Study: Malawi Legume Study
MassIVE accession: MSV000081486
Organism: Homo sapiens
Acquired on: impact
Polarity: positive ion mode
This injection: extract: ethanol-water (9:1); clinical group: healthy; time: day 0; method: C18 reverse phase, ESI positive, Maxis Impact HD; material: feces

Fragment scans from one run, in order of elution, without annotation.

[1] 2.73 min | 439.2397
m/z          I
-------------------------
119.0468     7
147.0437     100
201.0546     11
204.1009     35
275.1764     8
292.1997     34
293.2046     7
294.2182     8
323.0873     8
439.2421     27

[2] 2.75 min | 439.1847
m/z          I
-------------------------
119.0458     26
147.0439     100
201.0534     38
204.1020     65
275.1722     51
292.1633     21
292.1989     79
293.2021     26
323.0870     40
422.1570     19

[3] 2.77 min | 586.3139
m/z          I
-------------------------
147.0438     21
164.1109     32
206.1173     42
275.1739     15
277.1911     11
386.2453     17
516.0120     14
532.2756     35
533.2857     17
586.3089     100

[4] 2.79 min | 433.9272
m/z          I
-------------------------
86.0981      13
119.0503     9
144.0468     6
147.0431     100
204.1002     45
274.1903     8
275.1729     10
292.1966     40
421.2116     6
431.2382     6

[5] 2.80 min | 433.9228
m/z          I
-------------------------
119.0500     36
147.0432     100
156.0756     8
204.1012     57
218.1173     11
275.1711     17
292.2000     68
357.1645     9
391.2380     9
396.2410     16

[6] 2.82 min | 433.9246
m/z          I
-------------------------
110.0720     14
119.0501     12
147.0449     100
156.0810     15
204.0998     42
240.1125     10
274.1939     14
275.1756     17
360.1867     11
396.2247     25

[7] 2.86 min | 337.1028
m/z          I
-------------------------
119.0729     6
233.1635     16
245.1554     5
256.0867     5
261.1537     13
301.8840     5
323.1847     5
326.0763     6
331.2099     9
337.1008     100

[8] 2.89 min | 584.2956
m/z          I
-------------------------
119.0469     13
147.0414     47
164.1055     25
197.0738     11
204.1018     28
384.2211     34
505.6180     11
530.2679     55
531.2640     24
584.2961     100

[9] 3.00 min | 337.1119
m/z          I
-------------------------
85.0324      69
152.9571     67
172.9982     58
224.0277     56
237.0244     58
255.1010     100
275.0880     52
279.0548     54
285.0200     67
318.9339     63

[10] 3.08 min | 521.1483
m/z          I
-------------------------
145.0282     44
147.0781     14
177.0528     100
178.0565     14
222.0382     11
255.1044     9
265.1516     13
291.1312     9
345.1097     24
371.0823     10

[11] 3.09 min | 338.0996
m/z          I
-------------------------
98.0620      46
174.0536     37
178.0461     43
205.9567     40
276.0512     40
283.1854     40
302.0604     57
323.2203     38
336.2202     91
338.0998     100

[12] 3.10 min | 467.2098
m/z          I
-------------------------
99.0435      8
264.0884     11
269.0165     9
285.0040     8
344.8749     9
353.2409     8
371.0431     8
443.1702     12
450.1416     9
467.2139     100

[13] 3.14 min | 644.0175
m/z          I
-------------------------
177.0545     15
249.0621     12
310.8435     11
331.2154     11
351.1831     11
496.1092     11
506.3291     12
549.4265     14
588.0653     11
644.0124     100

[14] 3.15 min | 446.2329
m/z          I
-------------------------
137.0620     100
203.8462     30
228.9283     27
250.1428     87
251.1412     45
255.0812     37
267.1732     90
387.0509     39
406.3756     29
424.9915     27

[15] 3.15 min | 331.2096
m/z          I
-------------------------
83.9789      12
105.0359     9
122.0302     9
149.0569     11
237.0997     8
268.1305     8
284.9452     9
300.2272     9
323.0359     9
331.2090     100

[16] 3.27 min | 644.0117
m/z          I
-------------------------
210.8648     10
283.2274     13
352.0970     9
389.3565     10
431.2393     10
522.1766     9
577.5298     13
583.3957     10
641.0146     11
644.0120     100

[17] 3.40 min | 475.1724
m/z          I
-------------------------
225.0959     15
243.1095     14
256.2217     13
299.1342     100
300.1436     25
303.3549     14
399.1788     12
408.7295     13
419.8883     16
475.1700     49

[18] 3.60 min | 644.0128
m/z          I
-------------------------
115.0340     13
187.0013     10
271.9756     9
447.5260     13
480.1568     11
543.6437     9
552.7409     9
582.6450     11
635.7071     13
644.0154     100

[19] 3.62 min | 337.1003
m/z          I
-------------------------
99.0465      6
131.0037     6
273.1296     5
279.1607     8
280.1203     5
300.0654     12
321.1947     6
332.2128     5
335.1789     8
337.1026     100

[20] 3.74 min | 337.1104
m/z          I
-------------------------
139.1105     67
177.0558     58
181.0796     50
189.2025     100
237.0394     58
237.0688     81
255.1652     54
264.0520     52
280.0755     73
313.1169     54

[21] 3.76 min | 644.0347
m/z          I
-------------------------
162.0448     54
163.1504     75
336.3496     65
446.2532     54
453.1257     100
510.4166     69
520.2749     56
535.7894     98
552.6827     67
557.3987     58

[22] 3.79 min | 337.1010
m/z          I
-------------------------
83.0884      10
110.9759     9
141.0058     9
190.9549     9
261.8626     9
315.1165     12
319.1519     11
334.9136     9
335.1811     9
337.1017     100

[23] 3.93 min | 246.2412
m/z          I
-------------------------
97.9224      9
105.0025     10
110.0703     9
131.0039     11
142.0688     9
147.0901     9
155.9738     9
224.1214     19
244.1237     9
246.2404     100

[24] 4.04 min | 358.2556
m/z          I
-------------------------
84.0785      9
85.0296      8
137.1323     14
138.1357     8
230.1178     8
238.2136     8
267.7487     11
330.6916     10
356.2650     11
358.2582     100

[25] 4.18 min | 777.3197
m/z          I
-------------------------
229.1308     8
242.1425     8
255.1029     8
285.1125     11
299.1392     100
300.1375     14
471.0082     9
475.1714     14
479.1619     15
601.2675     17

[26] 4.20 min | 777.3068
m/z          I
-------------------------
158.0811     9
284.1115     8
285.1224     20
299.1389     100
300.1475     10
303.1350     19
475.1645     9
512.3278     10
563.2710     8
601.2610     23

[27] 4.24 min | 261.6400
m/z          I
-------------------------
175.0875     12
185.0841     10
204.1106     10
214.1157     13
221.0501     10
223.1138     26
230.0933     11
232.1210     66
241.1259     100
250.1320     97

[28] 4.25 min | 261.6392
m/z          I
-------------------------
119.0164     11
191.2134     11
214.1148     25
223.1165     100
232.1200     61
239.1464     11
241.1249     94
249.1232     13
250.1331     84
259.1414     15

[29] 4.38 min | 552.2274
m/z          I
-------------------------
89.0608      11
221.1424     14
395.2256     25
413.2358     30
432.2467     11
449.2608     11
456.0267     11
511.2106     14
529.2182     100
543.2289     12

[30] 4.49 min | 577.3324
m/z          I
-------------------------
89.0674      11
134.9197     10
308.9337     10
346.1361     10
390.0114     10
394.1185     10
473.7319     11
533.0133     11
549.0005     10
577.3407     100

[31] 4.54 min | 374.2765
m/z          I
-------------------------
145.1010     6
159.1164     6
213.1628     6
239.1777     9
245.1523     7
254.2021     7
337.2494     6
355.2624     100
356.2661     30
374.2757     11

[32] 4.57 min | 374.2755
m/z          I
-------------------------
145.0996     6
159.1170     6
199.1467     6
239.1794     9
245.1506     10
254.2002     7
337.2517     6
355.2625     100
356.2664     26
374.2785     10

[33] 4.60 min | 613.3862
m/z          I
-------------------------
127.1109     10
141.0180     13
255.2090     13
365.3246     16
383.3293     100
384.3336     33
401.3430     28
402.3415     16
559.3605     10
560.3729     10

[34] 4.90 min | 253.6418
m/z          I
-------------------------
157.1025     8
176.0786     9
195.1010     9
206.1117     17
215.1210     19
215.1919     9
215.2663     9
223.8085     10
224.1280     100
233.1320     45

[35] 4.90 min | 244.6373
m/z          I
-------------------------
166.0858     11
179.0792     9
196.1118     27
215.0487     13
215.1162     34
224.0906     10
224.1245     88
233.1290     100
236.2170     10
242.1438     19

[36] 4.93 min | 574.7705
m/z          I
-------------------------
127.0418     13
261.0278     12
279.0360     20
425.0973     11
481.0843     52
554.2556     12
563.2618     100
563.7660     94
564.2496     20
564.7647     10

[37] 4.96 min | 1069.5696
m/z          I
-------------------------
127.0391     26
145.0481     42
149.1295     16
203.1779     30
405.3460     18
423.3629     100
424.3667     26
567.4097     41
743.4380     26
1069.5560    22

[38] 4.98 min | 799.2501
m/z          I
-------------------------
283.0987     11
337.0815     10
355.0959     86
577.5773     10
639.1893     19
641.2295     100
642.2288     35
671.6404     11
700.5546     12
787.7108     11

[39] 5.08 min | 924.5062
m/z          I
-------------------------
133.1031     11
145.0493     22
205.1947     11
227.1813     10
233.1868     11
423.3631     100
567.4054     31
568.4038     10
701.3382     10
921.9862     14

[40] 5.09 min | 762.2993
m/z          I
-------------------------
241.1307     4
299.1384     90
300.1414     22
475.1713     100
476.1758     21
477.1736     4
762.3042     4

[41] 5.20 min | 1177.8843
m/z          I
-------------------------
357.2780     100
358.2814     26
375.2896     10
785.5936     31
786.5963     18
787.6065     7

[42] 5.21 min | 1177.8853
m/z          I
-------------------------
175.1441     5
339.2647     4
357.2784     100
358.2805     23
359.2839     5
375.2870     16
785.5960     36
786.5993     15
787.5930     5

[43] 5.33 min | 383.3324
m/z          I
-------------------------
109.1019     7
153.0180     7
169.2037     8
201.1595     7
216.1813     12
237.1046     9
255.2010     11
340.7493     8
365.3150     14
383.3299     100

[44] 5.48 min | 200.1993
m/z          I
-------------------------
114.9709     7
153.9532     11
156.0063     11
176.9771     7
177.0659     10
177.9307     10
188.1206     14
189.9770     7
200.1991     100

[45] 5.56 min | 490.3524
m/z          I
-------------------------
118.0011     12
135.1164     13
145.0556     12
271.0442     13
293.0542     12
410.2828     13
419.1703     17
447.2215     10
487.3351     13
490.3536     100

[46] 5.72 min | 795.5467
m/z          I
-------------------------
184.0712     6
328.0750     3
491.4344     4
538.5218     4
622.5249     3
642.2153     7
645.3488     3
724.4124     3
746.0148     3
795.5470     100

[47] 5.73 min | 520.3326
m/z          I
-------------------------
155.0093     9
184.0703     100
207.9930     9
229.1761     10
355.7496     11
398.0405     9
443.8695     8
450.2011     9
457.5134     12
520.3369     41

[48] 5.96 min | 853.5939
m/z          I
-------------------------
148.0517     4
330.1833     4
438.1253     5
454.2899     6
518.3390     4
566.6207     4
655.1840     5
849.5350     5
850.9526     4
853.5895     100

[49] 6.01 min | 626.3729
m/z          I
-------------------------
136.0764     10
246.9192     6
267.9424     8
290.9509     9
331.9529     6
339.2951     8
396.9774     6
572.3358     22
623.0359     100
624.0385     33

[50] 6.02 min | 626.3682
m/z          I
-------------------------
172.0948     8
234.0477     7
308.0876     8
339.2822     10
541.0159     11
572.3294     27
573.3389     7
623.0305     100
624.0319     30
626.3670     12

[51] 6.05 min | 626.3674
m/z          I
-------------------------
245.9400     8
246.9251     9
317.0621     9
339.2898     17
541.0279     10
572.3361     18
622.0256     11
623.0337     100
623.3151     13
624.0397     34

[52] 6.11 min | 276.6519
m/z          I
-------------------------
83.0755      49
95.0648      49
112.9903     81
139.0323     60
167.0221     77
177.0450     55
184.0754     72
215.9941     55
268.1462     100
274.0156     72

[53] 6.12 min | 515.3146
m/z          I
-------------------------
86.0998      20
104.1082     67
146.9807     17
198.9652     6
313.2780     16
459.1886     6
459.2479     100
460.2531     17
478.3280     8
515.3160     100

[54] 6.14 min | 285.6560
m/z          I
-------------------------
95.0886      21
104.1075     21
162.9468     20
167.0278     19
184.0734     100
228.9800     21
240.0302     19
266.1421     24
275.1509     28
277.1519     20

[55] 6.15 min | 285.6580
m/z          I
-------------------------
90.9364      29
104.1084     84
112.9926     60
131.0004     29
154.9443     37
162.9442     30
165.0494     29
184.0729     100
258.8115     28
275.1598     30

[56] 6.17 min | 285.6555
m/z          I
-------------------------
104.1097     94
136.9276     41
184.0731     99
239.9961     47
240.0845     41
249.1414     54
254.9946     100
276.7804     50
277.1557     77
284.1384     46

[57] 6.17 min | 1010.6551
m/z          I
-------------------------
86.1042      7
104.1062     30
459.2488     46
460.2425     12
461.2630     9
496.3301     11
518.3236     100
519.3275     19
520.3270     8
537.8853     7

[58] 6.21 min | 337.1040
m/z          I
-------------------------
85.1038      5
124.1225     4
125.0012     4
136.9328     4
170.9090     4
222.9022     4
254.9995     10
278.1347     7
309.0226     5
337.1049     100

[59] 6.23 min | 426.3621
m/z          I
-------------------------
85.0313      43
151.0950     12
161.1342     9
165.0952     10
246.9120     12
292.0514     10
346.0267     9
400.7480     11
424.3377     95
426.3604     100

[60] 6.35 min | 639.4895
m/z          I
-------------------------
321.2097     32
339.2210     100
340.2241     16
357.2279     84
358.2351     5
359.2403     9
375.2419     67
376.2383     8
635.4354     5
639.4879     88
